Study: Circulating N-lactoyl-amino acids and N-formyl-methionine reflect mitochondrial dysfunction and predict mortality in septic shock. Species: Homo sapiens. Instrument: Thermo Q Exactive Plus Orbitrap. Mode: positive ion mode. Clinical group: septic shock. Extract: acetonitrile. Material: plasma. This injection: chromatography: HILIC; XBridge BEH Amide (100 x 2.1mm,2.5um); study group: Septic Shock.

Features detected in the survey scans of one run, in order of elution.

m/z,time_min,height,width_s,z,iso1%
326.378,1.58,7.8e5,3,-,-
193.143,1.58,7.3e5,3,-,-
742.537,1.58,6.5e5,7,1,48
159.102,1.58,6.4e5,5,-,-
720.552,1.58,5.8e5,6,1,35
704.523,1.58,5.1e5,6,-,-
270.066,1.58,4.4e5,3,-,-
130.065,1.58,3.3e5,10,-,-
718.574,1.58,3.2e5,8,-,-
190.143,1.58,3.1e5,8,-,-
431.315,1.58,2.2e5,5,-,-
161.096,1.58,1.7e5,5,-,-
773.623,1.58,1.7e5,10,-,-
84.842,1.58,1.4e5,7,-,-
749.582,1.58,1.3e5,7,-,-
332.331,1.60,1.4e6,3,-,-
746.605,1.60,1.1e6,10,1,56
189.064,1.60,1.1e6,5,-,-
716.523,1.60,8.9e5,6,1,58
256.300,1.60,6.1e5,5,-,-
87.622,1.60,4.2e5,9,-,-
776.577,1.60,3.3e5,3,-,-
86.096,1.60,3.1e5,20,-,-
177.112,1.60,3.1e5,7,-,-
774.562,1.60,3.1e5,3,-,-
194.139,1.60,2.8e5,5,-,-
143.107,1.60,2.5e5,5,-,-
87.734,1.60,2.2e5,8,-,-
717.556,1.60,1.3e5,7,-,-
284.116,1.60,1.3e5,17,-,-
689.559,1.62,1.4e6,5,-,-
372.311,1.62,1.2e6,5,-,-
727.575,1.62,9.4e5,5,-,-
149.023,1.62,6.8e5,6,-,-
581.239,1.62,5.4e5,22,-,-
135.102,1.62,4.9e5,12,-,-
628.537,1.62,4.0e5,5,-,-
428.375,1.62,3.7e5,3,-,-
279.159,1.62,3.2e5,5,-,-
203.043,1.62,2.8e5,5,-,-
880.589,1.62,2.8e5,5,-,-
589.302,1.62,2.4e5,3,-,-
717.589,1.62,2.1e5,8,-,-
799.668,1.62,2.1e5,6,-,-
130.086,1.62,1.9e5,20,-,-
313.237,1.62,1.6e5,5,-,-
165.070,1.62,1.6e5,7,-,-
167.085,1.62,1.3e5,9,-,-
218.121,1.62,1.2e5,6,-,-
415.197,1.62,1.2e5,9,-,-
216.159,1.64,1.3e6,12,-,-
365.232,1.64,9.6e5,14,1,21
316.112,1.64,6.2e5,15,1,21
816.621,1.64,4.6e5,10,1,61
394.295,1.64,4.0e5,6,-,-
152.128,1.64,3.3e5,8,-,-
786.659,1.64,3.3e5,12,-,-
117.091,1.64,2.9e5,7,-,-
157.083,1.64,2.7e5,9,-,-
572.371,1.64,2.4e5,6,-,-
330.246,1.64,2.1e5,7,-,-
186.051,1.64,1.6e5,3,-,-
603.534,1.64,1.4e5,5,-,-
129.091,1.64,9.1e4,9,-,-
570.356,1.66,1.3e6,6,1,37
299.139,1.66,9.8e5,6,1,17
156.102,1.66,8.9e5,16,1,14
179.128,1.66,7.7e5,12,-,-
137.071,1.66,7.3e5,13,-,-
392.279,1.66,5.9e5,5,-,-
818.637,1.66,5.3e5,13,1,46
358.295,1.66,5.3e5,6,-,-
584.258,1.66,5.0e5,6,-,-
192.105,1.66,4.9e5,12,-,-
249.097,1.66,3.2e5,14,-,-
840.622,1.66,2.5e5,16,1,49
200.997,1.66,2.2e5,41,-,-
136.022,1.66,2.1e5,117,-,-
275.081,1.66,1.9e5,8,-,-
844.653,1.66,1.8e5,12,-,-
391.284,1.66,1.8e5,230,-,-
283.108,1.66,1.6e5,12,-,-
102.128,1.66,1.4e5,36,-,-
252.054,1.66,9.9e4,9,-,-
161.117,1.66,9.8e4,12,-,-
464.283,1.66,7.6e4,22,-,-
138.055,1.68,1.4e6,13,-,-
356.279,1.68,8.8e5,5,-,-
510.355,1.68,8.0e5,4,-,-
366.264,1.68,5.6e5,5,-,-
345.136,1.68,3.3e5,5,-,-
530.325,1.68,2.9e5,5,-,-
128.107,1.68,2.2e5,14,-,-
146.060,1.68,6.8e4,15,-,-
518.323,1.70,1.3e6,4,1,25
482.325,1.70,1.1e6,4,1,29
542.323,1.70,9.8e5,5,1,27
80.049,1.70,9.5e5,30,1,8
482.360,1.70,2.7e5,5,-,-
300.134,1.70,1.5e5,54,-,-
416.316,1.72,3.6e5,5,-,-
500.276,1.72,1.7e5,5,-,-
340.248,1.73,7.4e5,5,1,20
454.293,1.73,5.3e5,6,1,23
102.091,1.73,4.6e5,70,-,-
330.264,1.73,4.0e5,6,-,-
414.321,1.73,2.7e5,7,-,-
184.060,1.73,1.9e5,8,-,-
476.277,1.73,1.2e5,5,-,-
154.086,1.73,6.5e4,9,-,-
201.044,1.75,1.3e6,12,-,-
137.071,1.75,1.0e6,15,-,-
872.770,1.75,4.0e5,33,-,-
926.816,1.75,2.4e5,8,1,45
166.032,1.75,2.3e5,17,-,-
468.308,1.75,2.1e5,7,-,-
903.820,1.75,2.0e5,41,-,-
924.801,1.75,1.5e5,30,1,83
287.081,1.75,9.0e4,9,-,-
370.205,1.75,7.1e4,6,-,-
175.054,1.75,6.9e4,6,-,-
301.096,1.77,1.2e6,13,1,12
199.001,1.77,4.8e5,54,-,-
132.068,1.77,3.6e5,6,-,-
896.770,1.77,3.1e5,21,1,63
346.176,1.77,1.6e5,12,-,-
928.830,1.77,1.2e5,11,1,51
294.155,1.77,1.2e5,12,-,-
452.277,1.77,1.0e5,6,-,-
243.042,1.77,9.1e4,6,-,-
132.102,1.77,8.3e4,19,-,-
787.662,1.77,7.7e4,5,-,-
922.784,1.77,7.6e4,17,-,-
218.065,1.79,4.7e5,12,-,-
898.785,1.79,4.0e5,31,-,-
72.081,1.79,4.0e5,54,-,-
218.093,1.79,3.9e5,16,-,-
112.076,1.79,3.1e5,12,-,-
111.055,1.79,2.6e5,11,-,-
301.118,1.79,2.4e5,13,-,-
359.171,1.79,1.9e5,7,-,-
412.305,1.79,1.8e5,8,-,-
154.082,1.79,1.7e5,8,-,-
70.028,1.79,1.6e5,5,-,-
177.102,1.79,1.4e5,11,-,-
212.103,1.79,1.4e5,8,-,-
500.249,1.79,1.3e5,7,-,-
154.044,1.79,1.2e5,14,-,-
318.145,1.79,1.1e5,11,-,-
846.754,1.79,1.1e5,24,-,-
139.058,1.79,1.1e5,11,-,-
102.055,1.79,9.8e4,16,-,-
144.102,1.81,3.6e5,11,-,-
115.050,1.81,3.4e5,9,-,-
398.327,1.81,3.0e5,6,-,-
477.173,1.81,2.3e5,16,-,-
157.076,1.81,7.0e4,10,-,-
906.598,1.81,6.3e4,6,-,-
181.072,1.83,8.4e5,9,-,-
187.144,1.83,4.3e5,13,-,-
248.063,1.83,1.2e5,12,-,-
870.754,1.83,1.0e5,15,-,-
265.064,1.83,7.5e4,12,-,-
97.040,1.83,7.2e4,19,-,-
144.023,1.83,7.1e4,10,-,-
214.053,1.83,6.7e4,7,-,-
116.071,1.85,7.8e5,10,-,-
192.160,1.85,6.0e5,10,-,-
70.029,1.85,4.3e5,10,-,-
900.800,1.85,3.9e5,42,-,-
237.069,1.85,3.3e5,16,-,-
372.311,1.85,2.9e5,8,1,21
873.773,1.85,2.7e5,31,-,-
171.149,1.85,2.6e5,205,-,-
899.789,1.85,2.3e5,31,-,-
170.038,1.85,2.1e5,10,-,-
128.008,1.85,1.9e5,14,-,-
848.769,1.85,1.7e5,41,-,-
195.034,1.85,1.4e5,15,-,-
388.305,1.85,1.3e5,6,-,-
248.078,1.85,1.2e5,9,-,-
130.069,1.85,1.2e5,9,-,-
268.056,1.85,1.1e5,12,-,-
256.263,1.85,1.0e5,42,-,-
242.992,1.85,8.2e4,7,-,-
247.176,1.85,7.9e4,7,-,-
939.811,1.85,6.2e4,21,-,-
303.123,1.87,1.2e6,13,1,11
227.060,1.87,1.2e6,13,-,-
198.033,1.87,7.4e5,14,-,-
283.026,1.87,2.9e5,13,-,-
489.133,1.87,1.9e5,9,-,-
553.053,1.87,1.8e5,9,-,-
167.039,1.87,1.7e5,16,-,-
285.124,1.87,1.7e5,42,-,-
213.098,1.87,1.5e5,17,-,-
206.958,1.87,1.3e5,17,-,-
913.796,1.87,1.0e5,22,-,-
161.071,1.87,9.8e4,8,-,-
207.092,1.87,8.9e4,9,-,-
